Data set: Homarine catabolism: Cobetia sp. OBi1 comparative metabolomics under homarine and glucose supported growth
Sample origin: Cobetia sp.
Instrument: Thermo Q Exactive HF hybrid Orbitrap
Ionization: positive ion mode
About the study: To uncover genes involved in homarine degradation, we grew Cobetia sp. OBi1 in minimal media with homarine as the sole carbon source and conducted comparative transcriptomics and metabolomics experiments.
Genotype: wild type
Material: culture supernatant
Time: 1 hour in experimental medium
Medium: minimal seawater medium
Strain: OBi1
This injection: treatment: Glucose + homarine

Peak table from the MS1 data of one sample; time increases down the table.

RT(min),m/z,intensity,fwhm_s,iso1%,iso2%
17.44,126.078,2.0e4,37,-,-
17.44,163.098,2.0e4,56,-,-
17.46,101.108,3.4e4,112,-,-
17.46,300.977,1.8e4,141,-,-
17.46,144.081,1.6e4,24,-,-
17.47,317.079,1.8e4,96,-,-
17.47,536.166,1.8e4,214,-,-
17.49,262.092,2.3e4,37,-,-
17.49,137.071,2.0e4,73,-,-
17.49,122.060,1.6e4,57,-,-
17.50,74.061,1.1e5,150,-,-
17.50,86.061,1.0e5,19,-,-
17.50,70.041,2.0e4,28,-,-
17.52,125.038,1.3e5,8,-,-
17.53,336.326,2.1e4,152,-,-
17.53,311.945,1.8e4,8,-,-
17.58,211.170,1.7e4,29,-,-
17.60,75.101,1.2e5,27,-,-
17.60,288.290,1.9e4,60,-,-
17.61,95.044,2.0e4,9,-,-
17.61,257.968,1.7e4,62,-,-
17.63,126.103,1.7e4,86,-,-
17.64,164.137,1.7e4,53,-,-
17.66,118.087,1.5e5,12,-,-
17.66,302.102,2.4e4,188,-,-
17.66,178.123,1.8e4,30,-,-
17.66,127.051,1.7e4,5,-,-
17.68,136.950,5.1e4,15,-,-
17.68,250.051,2.3e4,103,-,-
17.68,183.161,2.0e4,37,-,-
17.68,199.054,2.0e4,62,-,-
17.68,108.056,1.6e4,74,-,-
17.71,330.968,1.8e4,21,-,-
17.72,136.950,5.1e4,8,-,-
17.74,346.983,1.7e4,58,-,-
17.79,216.980,4.6e4,122,-,-
17.79,353.936,2.4e4,70,-,-
17.79,183.018,1.8e4,116,-,-
17.82,113.108,8.5e4,7,-,-
17.82,170.118,1.6e4,85,-,-
17.83,86.061,9.8e4,22,-,-
17.83,61.068,2.0e4,78,-,-
17.83,140.959,1.7e4,20,-,-
17.85,125.038,1.3e5,28,-,-
17.85,136.950,5.2e4,6,-,-
17.86,249.961,2.6e4,106,-,-
17.88,156.991,1.5e5,130,-,-
17.88,158.986,6.5e4,51,-,-
17.88,151.097,1.6e4,65,-,-
17.91,73.077,1.2e5,57,-,-
17.91,101.072,1.1e5,23,-,-
17.93,165.991,2.1e4,49,-,-
17.96,181.015,5.7e4,147,-,-
17.96,208.021,2.1e4,12,-,-
18.04,124.041,1.1e5,62,-,-
18.04,124.076,1.7e4,98,-,-
18.04,126.103,1.6e4,61,-,-
18.05,75.101,1.1e5,8,-,-
18.05,323.063,2.4e4,32,-,-
18.10,196.013,1.9e4,134,-,-
18.14,127.051,1.9e4,25,-,-
18.14,256.264,1.7e4,37,-,-
18.20,125.038,1.4e5,38,-,-
18.20,84.081,1.8e4,27,-,-
18.23,325.998,1.8e4,114,-,-
18.25,74.061,1.2e5,16,-,-
18.25,202.964,3.2e4,117,-,-
18.31,261.076,1.7e4,292,-,-
18.33,305.919,3.4e4,104,-,-
18.33,210.029,2.3e4,65,-,-
18.36,122.007,1.4e5,205,-,-
18.36,373.946,1.7e4,11,-,-
18.37,136.950,6.2e4,38,-,-
18.37,224.946,2.1e4,147,-,-
18.40,232.912,2.6e4,111,-,-
18.40,115.051,1.7e4,57,-,-
18.40,63.064,1.6e4,17,-,-
18.42,311.945,1.6e4,38,-,-
18.42,337.941,1.6e4,21,-,-
18.44,74.061,1.3e5,21,-,-
18.45,241.155,1.7e4,36,-,-
18.47,330.968,1.7e4,32,-,-
18.48,71.061,1.0e5,16,-,-
18.48,130.098,2.2e4,125,-,-
18.50,66.035,1.6e4,45,-,-
18.53,124.042,1.0e5,13,-,-
18.53,179.990,1.8e4,59,-,-
18.55,85.052,2.2e4,13,-,-
18.55,371.891,1.9e4,97,-,-
18.56,347.980,2.3e4,119,-,-
18.58,124.042,1.0e5,21,-,-
18.59,73.040,8.4e4,147,-,-
18.61,75.101,1.1e5,38,-,-
18.61,432.239,2.3e4,40,-,-
18.63,115.965,2.5e4,57,-,-
18.64,271.943,1.9e4,159,-,-
18.66,84.064,1.4e5,29,-,-
18.66,84.081,1.9e4,31,-,-
18.70,438.842,1.7e4,20,-,-
18.72,121.029,1.7e4,21,-,-
